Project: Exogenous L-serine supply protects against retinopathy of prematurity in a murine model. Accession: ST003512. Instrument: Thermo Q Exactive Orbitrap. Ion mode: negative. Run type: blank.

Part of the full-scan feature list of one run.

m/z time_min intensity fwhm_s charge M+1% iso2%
196.9086 15.56 6.1e3 49 - - -
163.0611 15.58 3.2e4 31 - - -
148.0502 15.58 3.1e4 25 - - -
122.0345 15.58 2.8e4 28 - - -
136.0502 15.58 2.6e4 31 - - -
133.0505 15.58 2.5e4 22 - - -
92.0241 15.58 2.3e4 21 - - -
120.0553 15.58 2.2e4 31 - - -
130.0396 15.58 2.1e4 31 - - -
134.0345 15.58 1.9e4 31 - - -
147.0661 15.58 1.9e4 20 - - -
150.0658 15.58 1.7e4 42 - - -
123.0549 15.58 1.6e4 31 - - -
82.0398 15.58 1.5e4 33 - - -
124.0502 15.58 1.3e4 39 - - -
162.0658 15.58 1.3e4 29 - - -
189.0768 15.58 1.2e4 24 - - -
190.0720 15.58 1.2e4 20 - - -
198.0771 15.58 9.5e3 22 - - -
187.0612 15.58 9.1e3 21 - - -
146.0708 15.58 7.6e3 31 - - -
173.0454 15.58 7.4e3 11 - - -
162.0770 15.58 6.1e3 18 - - -
166.0607 15.58 5.8e3 65 - - -
91.0289 15.61 3.6e4 37 - - -
121.0505 15.61 3.1e4 33 - - -
118.0397 15.61 1.9e4 29 - - -
105.0444 15.61 1.9e4 29 - - -
146.0444 15.61 1.7e4 14 - - -
356.0477 15.61 1.3e4 13 2 39 -
462.0017 15.61 1.2e4 10 - - -
184.0614 15.61 8.1e3 24 - - -
188.0563 15.61 7.8e3 21 - - -
146.0345 15.61 6.5e3 31 - - -
95.9747 15.61 6.2e3 22 - - -
228.0878 15.61 5.9e3 49 - - -
118.9168 15.61 5.5e3 43 - - -
196.0600 15.63 3.6e4 9 - - -
304.0545 15.63 3.4e4 7 - - -
159.5261 15.63 3.3e4 9 - - -
172.0599 15.63 2.6e4 7 - - -
379.9989 15.63 2.5e4 10 - - -
380.0278 15.63 2.4e4 6 - - -
157.0505 15.63 2.0e4 33 - - -
114.9327 15.63 1.9e4 51 - - -
419.9860 15.63 1.7e4 6 - - -
386.0070 15.63 1.6e4 9 - - -
362.0175 15.63 1.5e4 6 - - -
173.0077 15.63 1.5e4 11 - - -
175.0612 15.63 1.4e4 32 - - -
358.0082 15.63 1.2e4 9 - - -
118.9255 15.63 1.1e4 87 - - -
424.0351 15.63 1.0e4 7 - - -
440.0197 15.63 1.0e4 9 - - -
401.9808 15.63 9.9e3 10 - - -
663.1123 15.63 9.8e3 6 - - -
330.9004 15.63 8.5e3 17 - - -
84.9499 15.63 8.2e3 25 - - -
483.9836 15.63 7.6e3 9 - - -
196.9030 15.63 7.5e3 22 - - -
225.0880 15.63 6.9e3 29 - - -
220.1455 15.63 6.3e3 144 - - -
477.9756 15.63 6.1e3 7 - - -
119.0235 15.63 6.0e3 24 - - -
474.8416 15.63 5.8e3 7 - - -
253.9225 15.63 5.5e3 24 - - -
379.9900 15.66 1.1e4 9 - - -
161.0818 15.66 6.2e3 61 - - -
95.9842 15.66 6.0e3 14 - - -
174.0658 15.66 5.6e3 29 - - -
69.9268 15.66 5.5e3 36 - - -
149.0077 15.68 5.9e3 38 - - -
93.0082 15.68 5.8e3 31 - - -
90.0085 15.70 2.0e4 32 - - -
171.0663 15.70 1.9e4 22 - - -
183.0662 15.70 6.9e3 18 - - -
214.0720 15.70 6.4e3 32 - - -
338.9875 15.73 8.4e3 15 - - -
182.9299 15.73 6.7e3 7 - - -
172.9153 15.75 1.9e4 8 - - -
94.9628 15.80 2.4e4 14 - - -
134.9717 15.82 3.5e4 145 - - -
235.9522 15.84 2.2e4 158 - - -
172.9978 15.84 1.5e4 15 - - -
154.9810 15.84 9.4e3 11 - - -
200.9434 15.84 5.6e3 45 - - -
108.0190 15.86 1.2e4 7 - - -
149.0455 15.86 1.1e4 5 - - -
119.0391 15.86 8.9e3 12 - - -
116.0240 15.86 6.9e3 43 - - -
76.9810 15.86 6.9e3 21 - - -
210.0771 15.86 5.9e3 34 - - -
173.0454 15.86 5.7e3 26 - - -
185.0819 15.86 5.6e3 29 - - -
158.0457 15.86 5.4e3 18 - - -
173.0819 15.89 5.9e3 17 - - -
220.8859 15.91 8.9e3 82 - - -
94.9623 15.93 2.7e4 12 - - -
118.9920 15.93 8.4e3 35 - - -
76.9564 15.93 7.2e3 19 - - -
